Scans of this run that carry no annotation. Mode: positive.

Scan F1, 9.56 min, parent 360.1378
360.1351 77
358.3692 43
358.1527 27
357.1261 29
316.1411 29
315.1288 127
314.1280 443
304.1345 29
296.1201 56
273.1553 26
271.1127 44
248.0558 29
240.0734 28
238.0747 27
223.1194 27
223.0686 45
214.0707 55
213.0661 637
196.0473 27
193.1351 39
186.0678 94
185.0709 999
169.0819 37
168.0600 27
167.0575 369
145.0987 29
140.0507 70
134.1036 27

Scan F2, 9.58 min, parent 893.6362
891.4655 887
428.0233 701
401.2202 673
359.2032 897
327.1557 738
253.0636 654
230.1535 747
229.1363 999
229.1010 710
175.0395 626

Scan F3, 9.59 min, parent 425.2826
423.3083 132
423.2102 152
396.3282 169
381.3312 132
325.3380 212
324.3269 999
293.1112 144
280.1427 150
250.0601 163
234.1115 144
212.2070 132
209.0741 175
179.0869 278
153.0923 159
107.0813 144

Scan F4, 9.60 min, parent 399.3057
399.3068 999
397.3256 34
397.2875 79
343.2142 40
336.2248 115
329.2590 46
292.1618 37
291.1680 110
276.1546 37
263.1498 40
181.0799 37
176.0727 40
135.1175 38
131.0818 35
119.0856 46
107.0801 45
101.0747 51

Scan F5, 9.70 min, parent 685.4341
685.4407 999
683.3278 30
583.2432 14
553.3483 19
549.1688 15
522.1839 15
497.2532 14
496.2834 19
414.2718 13
405.3539 16
371.2482 14
362.1132 13
361.1542 18
345.1674 13
343.2219 19
310.3048 18
282.2786 25
280.1084 15
271.1378 24
244.0438 17
243.1353 13
215.1427 15
201.1361 13
191.0425 13
184.0703 16
173.1186 15
123.1075 15
122.0771 17

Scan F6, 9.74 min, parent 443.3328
443.3322 999
441.3133 64
441.2069 28
406.3254 31
380.2175 29
346.2360 29
311.1186 28
310.1183 238
292.1046 75
278.0942 27
264.1144 114
250.1576 38
229.0564 26
213.0662 76
197.0985 30
174.1128 27
156.0279 31
151.1537 33
133.1096 26
121.1069 28
102.0543 29

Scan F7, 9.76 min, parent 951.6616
951.6565 999
949.6317 12
685.4426 19
587.5497 11
473.2784 13
422.1885 12
409.1346 14
310.1729 12
307.1454 11
290.2669 14
289.1087 11
267.0412 11
245.1264 11
244.1288 14
215.1624 19
184.0674 13
169.0924 15
158.1274 34
157.1201 31
99.0831 13

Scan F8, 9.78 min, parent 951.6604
951.6609 999
823.0723 14
687.0685 17
685.4379 41
604.1480 14
473.3448 15
461.2397 15
439.2953 15
371.2421 14
306.1329 15
294.2193 37
290.1627 16
287.1158 28
277.1281 16
207.0988 15
175.1305 26
157.1227 49
117.0952 17

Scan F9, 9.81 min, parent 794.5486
665.4746 83
664.4647 260
663.4572 649
663.0708 29
609.4022 76
608.3943 452
607.3940 999
572.2191 29
553.3268 77
552.3336 367
551.3297 948
496.2714 265
495.2673 724
495.1927 40
439.2084 94
373.2755 32
361.2321 29
356.3439 27
356.1340 36
235.0796 29
221.1554 27
215.1435 32
160.0015 27
136.0646 73
135.0923 30
134.0748 34
132.1028 130
130.0892 38

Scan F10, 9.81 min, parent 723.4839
721.4796 12
721.4347 19
687.4237 12
686.4308 319
686.2963 36
685.4288 999
685.2884 51
665.4500 30
664.4528 94
663.4471 289
609.4080 28
609.3866 26
608.3884 150
607.3846 313
607.2559 15
554.3387 11
553.3315 34
552.3179 138
552.2054 25
551.3232 417
551.2083 13
497.2635 25
496.2701 139
495.2648 372
439.1951 111
363.1635 12
223.0822 11
209.0832 12

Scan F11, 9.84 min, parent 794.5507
665.4428 117
664.4368 304
664.3472 32
663.4307 708
609.4089 39
609.3783 33
608.3820 355
607.3784 994
553.3132 56
552.3185 405
552.2656 45
551.3146 999
497.2751 49
496.2812 157
496.2542 158
495.2576 594
440.2253 29
440.1794 29
439.1953 84
439.1614 58
383.1396 33
211.1524 31
136.0692 44
132.1051 142
131.0848 43
130.0994 47
130.0646 49
102.0740 28

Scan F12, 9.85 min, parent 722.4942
722.5032 13
703.4453 11
686.4451 61
685.4308 999
665.4678 21
665.4408 22
664.4514 104
663.4550 241
609.3995 42
608.3935 273
607.3876 483
553.3336 41
552.3314 223
551.3254 732
497.2720 44
496.2695 211
495.2654 715
440.2013 24
439.2037 143
383.1388 18
363.1674 14
188.1022 11

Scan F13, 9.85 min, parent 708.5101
708.5103 83
664.4583 159
663.4522 509
609.3963 110
608.3958 321
607.3945 668
553.3337 94
552.3318 340
551.3308 999
551.2526 43
497.2507 68
496.2591 210
495.2688 796
441.2231 59
440.2139 47
439.2027 256
435.1572 46
383.1481 58
362.2279 42
355.0650 50
331.1795 43
308.1436 44
299.0616 43
269.1513 52
269.1138 52
177.1159 46
120.0875 53

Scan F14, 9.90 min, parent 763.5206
760.2147 37
664.4503 50
663.4561 101
607.3972 86
607.3035 38
552.3391 36
524.2268 38
496.2641 39
495.2738 94
486.9007 35
399.9988 36
397.2687 39
375.1108 47
301.2054 37
297.1297 35
244.1266 102
219.1364 35
144.0813 36
104.0722 80
103.0912 50
102.0892 201
101.0725 999
100.1121 53
98.1040 35

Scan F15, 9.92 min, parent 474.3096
472.3649 21
471.3245 44
432.2020 66
419.2517 36
418.2465 127
403.2166 23
364.1947 19
363.1901 257
362.2590 72
362.1865 999
346.1323 19
307.1230 130
306.1243 799
293.2196 20
279.0805 20
257.0920 19
256.0417 19
255.1570 19
251.0708 40
250.0610 430
247.1007 38
230.0975 35
205.0490 19
139.0815 19
138.0978 21
120.0478 21
107.0872 21
105.0720 20

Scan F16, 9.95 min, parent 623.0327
623.0336 967
559.0208 34
558.0172 323
541.0104 102
540.0069 999
478.9850 46
477.9895 390
475.9941 234
457.9857 55
455.9861 185
415.9731 132
413.9775 143
395.9681 35
393.9709 208
373.9630 49
353.9549 47
351.9599 94
333.9497 37
331.9525 114
309.9518 39
291.9381 36
289.9435 74
287.9470 47
269.9381 37
125.9917 36

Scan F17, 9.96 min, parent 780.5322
665.4530 47
664.4592 262
663.4565 568
609.4007 92
608.3961 432
607.3931 999
607.3208 19
554.3437 23
553.3395 80
552.3331 342
551.5319 15
551.3303 956
497.2740 24
496.2684 197
495.4323 21
495.2664 777
440.2054 40
439.2062 125
334.0365 17
237.0703 26
195.1322 17
190.0759 18
122.0974 28
120.1035 38
118.0868 248
116.0692 101
115.0779 16
102.0923 20

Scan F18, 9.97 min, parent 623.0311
623.0317 999
559.0187 38
558.0155 309
541.0071 110
540.0046 993
478.9871 47
477.9857 380
475.9908 219
457.9800 51
455.9867 164
415.9721 153
413.9752 139
395.9613 38
393.9691 211
353.9514 55
351.9565 87
331.9532 99
291.9384 47
289.9420 64
287.9472 37
269.9366 37

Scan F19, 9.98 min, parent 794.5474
665.4658 82
664.4550 375
663.4538 611
609.4041 59
608.3937 368
607.3900 982
553.3384 65
552.3314 430
551.3286 999
497.2694 34
496.2676 246
495.2647 764
440.2032 26
439.2035 135
383.1376 23
364.1783 16
136.0645 54
134.0722 20
133.1028 25
132.1015 272
130.1550 13
130.0880 30
130.0666 12
129.1002 15
119.0353 18

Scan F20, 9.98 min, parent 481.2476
481.2505 999
479.2635 28
434.2052 48
433.2096 31
425.1845 129
416.2010 30
410.2443 22
335.2895 23
333.1042 31
323.1577 32
316.1018 23
302.1556 21
295.1694 29
279.1204 28
275.0827 56
228.1640 23
223.0947 24
215.1767 22
187.1062 27
146.1070 22
123.0459 34
111.0792 22
95.0918 22

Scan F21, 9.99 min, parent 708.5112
708.5164 45
706.4878 36
705.5148 59
665.4656 101
664.4505 153
663.4608 544
609.3953 83
608.3988 334
607.3929 645
577.2051 36
553.3269 60
552.3370 234
551.3284 999
496.2764 276
495.2673 971
440.2121 71
439.2092 191
383.1452 36
307.1874 38
269.9874 36
244.1331 118
211.0925 44
201.0973 38
197.1210 48
147.0721 45
137.0947 39
127.0806 52
95.0855 36

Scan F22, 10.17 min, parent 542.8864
540.5089 319
469.3056 197
429.2781 308
389.2563 175
371.2349 273
353.2260 205
311.2943 242
296.1861 164
289.0641 144
273.1602 169
256.2684 303
233.1737 282
223.1356 201
215.1672 362
206.1367 195
197.1282 182
176.0835 164
175.1381 165
159.1448 190
158.1219 142
157.1190 999
117.0925 221
104.0926 156
99.0780 172

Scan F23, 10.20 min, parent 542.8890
527.3604 112
487.3022 114
447.2881 189
431.3018 97
430.2819 102
429.2910 203
429.2475 144
411.2791 117
371.2295 134
353.2376 128
313.2104 119
313.1854 119
311.2948 121
295.1973 155
233.1710 145
215.1604 243
206.1530 138
159.1320 110
158.1245 149
157.1214 999
117.0886 103
115.0789 224
99.0821 113

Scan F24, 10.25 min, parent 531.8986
529.3710 84
516.3321 174
515.3270 541
487.3158 84
461.2661 98
460.2645 199
459.2653 899
429.2705 159
404.2091 362
403.2011 999
371.2402 190
347.1399 263
295.1871 98
291.0752 92
281.0884 65
257.1407 78
215.1633 105
215.1373 101
197.0363 83
188.0720 66
175.1342 69
158.1275 135
157.1218 298
149.0228 107
133.1103 59
117.0855 63
115.0776 84
111.0877 59

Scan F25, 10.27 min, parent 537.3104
537.3163 999
528.3380 9
429.2953 6
349.1758 7
325.1775 6
312.1523 6
300.3195 6
299.3223 16
299.2971 18
298.1438 6
295.1669 7
289.1052 7
284.0450 7
283.2858 46
283.2475 8
282.2821 128
282.2206 12
281.2865 21
269.1922 8
230.0735 6
212.0483 6
209.1209 6
208.1223 6
170.0540 8
158.1215 8
157.1237 10
155.1036 7
148.0685 6

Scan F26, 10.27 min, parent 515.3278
461.3024 40
460.2581 45
459.2826 158
459.2027 35
404.2033 269
403.2070 999
403.1350 153
385.1871 42
348.1448 118
348.0775 93
347.2358 37
347.1407 998
347.0725 81
329.1540 40
292.0993 113
292.0724 89
291.0838 448
271.1436 37
271.0926 43
215.0453 66
198.0470 39
197.0412 164
197.0142 41
147.1117 54
133.1154 34
132.0901 35
121.0692 37
107.0858 42

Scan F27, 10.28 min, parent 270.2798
270.2801 999
254.2444 55
252.1182 53
231.1283 65
230.1362 70
228.1151 71
226.1435 208
225.1595 596
224.1267 90
207.1478 175
196.1311 60
188.1051 56
177.0935 50
169.1042 99
169.0849 93
169.0598 52
168.1015 250
167.1181 133
167.0734 51
141.0917 68
140.1060 95
116.1066 59
102.0911 68

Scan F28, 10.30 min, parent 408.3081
362.1606 41
306.2522 31
266.1740 342
251.1793 78
251.0818 60
250.1791 999
249.1654 41
248.1580 79
224.1765 26
221.1763 83
215.1338 31
212.1059 24
207.1514 36
206.1500 274
206.1163 34
193.1410 30
192.1370 141
180.1279 24
179.1248 35
178.1203 314
171.0062 29
165.1109 59
164.1059 80
150.0897 115
136.0756 70
123.0646 51
122.0569 117
108.0436 74

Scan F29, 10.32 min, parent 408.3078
364.2177 31
362.1555 42
278.2050 27
267.1721 40
266.1736 315
251.1797 126
250.1771 999
248.1639 92
224.1254 31
221.1756 42
220.1584 33
219.1188 19
206.1500 114
196.1247 23
192.1361 139
190.0710 20
179.1249 40
178.1182 270
169.0842 23
167.0741 26
164.1059 133
152.0704 22
151.1002 30
150.0875 107
137.0821 25
136.0719 36
122.0577 50
95.0874 20

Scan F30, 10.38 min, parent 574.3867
574.3857 999
572.0397 57
563.3754 41
529.2781 39
441.3543 39
429.2767 76
425.3334 53
347.1801 40
298.1256 38
295.1852 55
294.2185 49
281.1341 42
255.1553 46
233.1731 41
229.1525 40
215.1664 60
187.1045 75
175.1356 82
166.0495 38
157.1182 102
137.0772 43
134.1081 40
121.1006 38
120.0809 44
117.0911 41
115.0754 44
100.0754 44
99.0825 131

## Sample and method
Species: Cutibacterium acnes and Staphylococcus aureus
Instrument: maXis
Extract: methanol-water (4:1)
Medium: BHI with XAD16
Method: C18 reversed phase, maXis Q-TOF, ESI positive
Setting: anaerobic
Material: culture XAD16 extract
Treatment: coculture
Strain: KPA171202 and JE2
Dataset: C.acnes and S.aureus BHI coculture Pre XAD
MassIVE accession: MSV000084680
